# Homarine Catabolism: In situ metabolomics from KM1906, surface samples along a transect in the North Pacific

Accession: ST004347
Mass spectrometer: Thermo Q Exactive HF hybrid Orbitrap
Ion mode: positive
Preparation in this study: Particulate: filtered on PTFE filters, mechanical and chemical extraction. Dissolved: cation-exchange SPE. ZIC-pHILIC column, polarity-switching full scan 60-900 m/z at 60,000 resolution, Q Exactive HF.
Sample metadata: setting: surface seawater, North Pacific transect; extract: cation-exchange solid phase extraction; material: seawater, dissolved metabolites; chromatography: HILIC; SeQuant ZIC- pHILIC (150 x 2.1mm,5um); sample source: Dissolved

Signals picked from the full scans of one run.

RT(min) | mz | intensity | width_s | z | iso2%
1.80 | 186.149 | 4.6e4 | 23 | - | -
1.80 | 148.112 | 3.7e4 | 36 | - | -
1.80 | 170.154 | 2.8e4 | 21 | - | -
1.80 | 135.117 | 2.3e4 | 14 | - | -
1.80 | 137.107 | 1.9e4 | 7 | - | -
1.81 | 286.053 | 4.2e4 | 8 | - | -
1.81 | 146.118 | 3.9e4 | 11 | - | -
1.81 | 217.191 | 3.8e4 | 8 | - | -
1.81 | 237.196 | 3.4e4 | 12 | - | -
1.81 | 478.866 | 2.4e4 | 14 | - | -
1.81 | 339.088 | 2.4e4 | 20 | - | -
1.81 | 177.128 | 2.0e4 | 21 | - | -
1.81 | 183.149 | 1.9e4 | 15 | - | -
1.83 | 141.113 | 7.3e4 | 16 | - | -
1.83 | 264.069 | 3.8e4 | 5 | - | -
1.83 | 384.359 | 3.4e4 | 46 | - | -
1.83 | 135.081 | 3.4e4 | 37 | - | -
1.83 | 227.341 | 3.2e4 | 15 | - | -
1.83 | 203.062 | 3.0e4 | 8 | - | -
1.83 | 165.102 | 2.9e4 | 6 | - | -
1.83 | 242.223 | 2.5e4 | 9 | - | -
1.83 | 227.128 | 2.4e4 | 14 | - | -
1.83 | 191.111 | 2.4e4 | 5 | - | -
1.83 | 355.369 | 2.2e4 | 7 | - | -
1.83 | 151.076 | 2.1e4 | 10 | - | -
1.83 | 262.202 | 2.0e4 | 10 | - | -
1.84 | 432.281 | 7.6e4 | 8 | - | -
1.84 | 196.118 | 7.2e4 | 6 | - | -
1.84 | 121.101 | 6.9e4 | 19 | - | -
1.84 | 369.135 | 6.8e4 | 32 | - | -
1.84 | 141.091 | 6.5e4 | 13 | - | -
1.84 | 139.075 | 6.5e4 | 11 | - | -
1.84 | 286.117 | 5.7e4 | 29 | - | -
1.84 | 367.332 | 5.5e4 | 8 | - | -
1.84 | 223.154 | 3.9e4 | 9 | - | -
1.84 | 93.070 | 3.4e4 | 45 | - | -
1.84 | 282.206 | 3.1e4 | 7 | - | -
1.84 | 182.154 | 2.9e4 | 13 | - | -
1.84 | 186.185 | 2.8e4 | 23 | - | -
1.84 | 324.167 | 2.8e4 | 10 | - | -
1.84 | 179.092 | 2.6e4 | 5 | - | -
1.84 | 99.081 | 2.3e4 | 23 | - | -
1.84 | 111.067 | 2.1e4 | 15 | - | -
1.84 | 360.181 | 2.0e4 | 32 | - | -
1.86 | 136.076 | 7.6e4 | 10 | - | -
1.86 | 348.249 | 5.1e4 | 9 | - | -
1.86 | 182.118 | 5.1e4 | 14 | - | -
1.86 | 286.157 | 4.4e4 | 11 | - | -
1.86 | 166.123 | 3.9e4 | 15 | - | -
1.86 | 254.175 | 3.4e4 | 13 | - | -
1.86 | 300.169 | 2.8e4 | 11 | - | -
1.86 | 71.050 | 2.4e4 | 32 | - | -
1.86 | 208.133 | 2.3e4 | 11 | - | -
1.86 | 223.087 | 1.8e4 | 7 | - | -
1.87 | 314.181 | 3.9e4 | 8 | - | -
1.87 | 536.166 | 3.2e4 | 17 | - | -
1.87 | 176.107 | 2.9e4 | 15 | - | -
1.87 | 353.936 | 2.7e4 | 46 | - | -
1.87 | 264.160 | 2.5e4 | 21 | - | -
1.87 | 101.108 | 2.3e4 | 15 | - | -
1.87 | 314.148 | 2.1e4 | 33 | - | -
1.89 | 198.149 | 6.7e4 | 19 | - | -
1.89 | 345.169 | 6.1e4 | 8 | - | -
1.89 | 159.113 | 5.5e4 | 6 | - | -
1.89 | 227.335 | 2.8e4 | 27 | - | -
1.89 | 235.081 | 2.4e4 | 13 | - | -
1.89 | 125.082 | 2.1e4 | 13 | - | -
1.89 | 288.113 | 1.9e4 | 11 | - | -
1.89 | 111.117 | 1.6e4 | 11 | - | -
1.90 | 162.091 | 5.4e4 | 13 | - | -
1.90 | 327.201 | 4.3e4 | 10 | - | -
1.90 | 302.185 | 3.9e4 | 9 | - | -
1.90 | 267.180 | 2.9e4 | 7 | - | -
1.92 | 125.036 | 4.1e4 | 5 | - | -
1.92 | 133.086 | 3.2e4 | 8 | - | -
1.92 | 178.986 | 2.6e4 | 58 | - | -
1.92 | 168.946 | 1.8e4 | 10 | - | -
1.92 | 167.118 | 1.7e4 | 7 | - | -
1.92 | 159.117 | 1.6e4 | 6 | - | -
1.94 | 127.076 | 3.7e4 | 29 | - | -
1.94 | 229.155 | 2.4e4 | 7 | - | -
1.94 | 208.097 | 1.6e4 | 6 | - | -
1.95 | 125.060 | 6.5e4 | 7 | - | -
1.95 | 121.029 | 5.4e4 | 8 | - | -
1.95 | 220.097 | 5.4e4 | 9 | - | -
1.95 | 129.102 | 3.5e4 | 22 | - | -
1.95 | 195.092 | 3.3e4 | 12 | - | -
1.95 | 298.157 | 3.1e4 | 14 | - | -
1.95 | 158.060 | 2.8e4 | 9 | - | -
1.95 | 144.928 | 2.4e4 | 10 | - | -
1.95 | 384.146 | 2.1e4 | 8 | - | -
1.95 | 151.087 | 1.8e4 | 5 | - | -
1.95 | 108.045 | 1.6e4 | 9 | - | -
1.97 | 149.096 | 4.9e4 | 13 | - | -
1.97 | 196.155 | 4.6e4 | 6 | - | -
1.97 | 152.107 | 3.8e4 | 16 | - | -
1.97 | 250.052 | 3.3e4 | 7 | - | -
1.97 | 428.276 | 2.4e4 | 13 | - | -
1.97 | 285.181 | 2.1e4 | 7 | - | -
1.97 | 343.215 | 2.1e4 | 4 | - | -
1.97 | 138.055 | 2.1e4 | 14 | - | -
1.97 | 156.991 | 1.9e4 | 16 | - | -
1.97 | 196.097 | 1.8e4 | 14 | - | -
1.97 | 219.048 | 1.8e4 | 20 | - | -
1.97 | 189.149 | 1.8e4 | 5 | - | -
1.98 | 107.086 | 7.5e4 | 35 | - | -
1.98 | 199.144 | 1.7e4 | 13 | - | -
2.00 | 182.060 | 3.8e4 | 11 | - | -
2.00 | 225.110 | 3.5e4 | 6 | - | -
2.00 | 192.160 | 2.6e4 | 6 | - | -
2.00 | 168.066 | 2.4e4 | 8 | - | -
2.00 | 144.081 | 2.3e4 | 19 | - | -
2.00 | 198.128 | 1.9e4 | 18 | - | -
2.00 | 210.113 | 1.9e4 | 9 | - | -
2.00 | 137.107 | 1.8e4 | 14 | - | -
2.00 | 276.217 | 1.8e4 | 11 | - | -
2.01 | 148.076 | 7.4e4 | 9 | - | -
2.01 | 85.065 | 5.8e4 | 9 | - | -
2.01 | 220.154 | 3.9e4 | 8 | - | -
2.01 | 142.004 | 2.5e4 | 5 | - | -
2.01 | 150.085 | 2.5e4 | 8 | - | -
2.01 | 68.050 | 2.0e4 | 15 | - | -
2.01 | 153.128 | 1.8e4 | 4 | - | -
2.03 | 178.086 | 2.6e4 | 11 | - | -
2.03 | 133.101 | 1.7e4 | 8 | - | -
2.05 | 148.040 | 2.0e4 | 7 | - | -
2.06 | 153.102 | 2.8e4 | 17 | - | -
2.06 | 196.076 | 2.5e4 | 13 | - | -
2.06 | 284.978 | 2.1e4 | 8 | - | -
2.06 | 493.327 | 1.9e4 | 10 | - | -
2.06 | 131.086 | 1.8e4 | 6 | - | -
2.08 | 183.056 | 6.5e4 | 9 | - | -
2.08 | 343.296 | 5.9e4 | 31 | - | -
2.08 | 466.982 | 5.1e4 | 7 | - | -
2.08 | 211.087 | 3.6e4 | 20 | - | -
2.08 | 181.134 | 2.3e4 | 8 | - | -
2.08 | 297.042 | 2.0e4 | 10 | - | -
2.09 | 127.039 | 7.0e4 | 6 | - | -
2.09 | 155.070 | 2.7e4 | 18 | - | -
2.09 | 709.516 | 2.2e4 | 5 | - | -
2.09 | 129.091 | 2.0e4 | 12 | - | -
2.09 | 75.094 | 1.9e4 | 6 | - | -
2.11 | 435.089 | 5.0e4 | 4 | - | -
2.11 | 218.048 | 3.1e4 | 4 | - | -
2.11 | 145.076 | 2.8e4 | 9 | - | -
2.11 | 475.298 | 2.3e4 | 9 | - | -
2.11 | 208.133 | 2.0e4 | 8 | - | -
2.12 | 490.059 | 6.8e4 | 7 | - | -
2.12 | 115.089 | 5.4e4 | 6 | - | -
2.12 | 264.066 | 4.9e4 | 18 | - | -
2.12 | 452.116 | 4.2e4 | 4 | - | -
2.12 | 344.207 | 3.7e4 | 9 | - | -
2.12 | 440.045 | 3.2e4 | 5 | - | -
2.12 | 453.344 | 2.9e4 | 7 | - | -
2.12 | 445.000 | 2.2e4 | 5 | - | -
2.12 | 173.117 | 1.9e4 | 10 | - | -
2.12 | 299.149 | 1.5e4 | 6 | - | -
2.14 | 513.134 | 7.2e4 | 7 | - | -
2.14 | 240.181 | 4.9e4 | 6 | - | -
2.14 | 240.123 | 4.6e4 | 9 | - | -
2.14 | 165.102 | 3.4e4 | 18 | - | -
2.14 | 177.112 | 3.0e4 | 7 | - | -
2.14 | 275.233 | 2.9e4 | 7 | - | -
2.14 | 355.368 | 2.1e4 | 9 | - | -
2.14 | 128.071 | 1.9e4 | 6 | - | -
2.14 | 183.149 | 1.8e4 | 6 | - | -
2.15 | 143.118 | 6.7e4 | 7 | - | -
2.15 | 212.165 | 6.7e4 | 7 | - | -
2.15 | 186.055 | 5.8e4 | 12 | - | -
2.15 | 134.090 | 4.5e4 | 6 | - | -
2.15 | 150.027 | 3.8e4 | 10 | - | -
2.15 | 213.113 | 1.6e4 | 10 | - | -
2.17 | 134.060 | 6.0e4 | 6 | - | -
2.17 | 236.038 | 4.9e4 | 6 | - | -
2.17 | 218.139 | 2.3e4 | 5 | - | -
2.17 | 127.112 | 2.1e4 | 7 | - | -
2.18 | 136.100 | 5.9e4 | 6 | - | -
2.18 | 140.071 | 3.5e4 | 11 | - | -
2.18 | 113.079 | 2.3e4 | 4 | - | -
2.20 | 171.102 | 7.4e4 | 7 | - | -
2.20 | 211.076 | 5.6e4 | 6 | - | -
2.20 | 181.026 | 5.5e4 | 5 | - | -
2.20 | 332.186 | 2.6e4 | 5 | - | -
2.20 | 358.234 | 1.8e4 | 14 | - | -
2.21 | 234.170 | 4.7e4 | 8 | - | -
2.21 | 200.165 | 3.6e4 | 18 | - | -
2.21 | 206.045 | 3.6e4 | 4 | - | -
2.23 | 210.107 | 6.0e4 | 4 | - | -
2.23 | 183.102 | 5.3e4 | 10 | - | -
2.23 | 230.970 | 5.1e4 | 5 | - | -
2.23 | 254.046 | 4.5e4 | 6 | - | -
2.23 | 271.997 | 4.3e4 | 5 | - | -
2.23 | 262.144 | 3.7e4 | 10 | - | -
2.23 | 182.154 | 3.5e4 | 7 | - | -
2.23 | 133.105 | 3.0e4 | 58 | - | -
2.24 | 225.135 | 7.4e4 | 4 | - | -
2.24 | 139.087 | 7.3e4 | 6 | - | -
2.24 | 141.114 | 7.2e4 | 15 | - | -
2.24 | 232.155 | 7.0e4 | 5 | - | -
2.24 | 137.071 | 6.6e4 | 6 | - | -
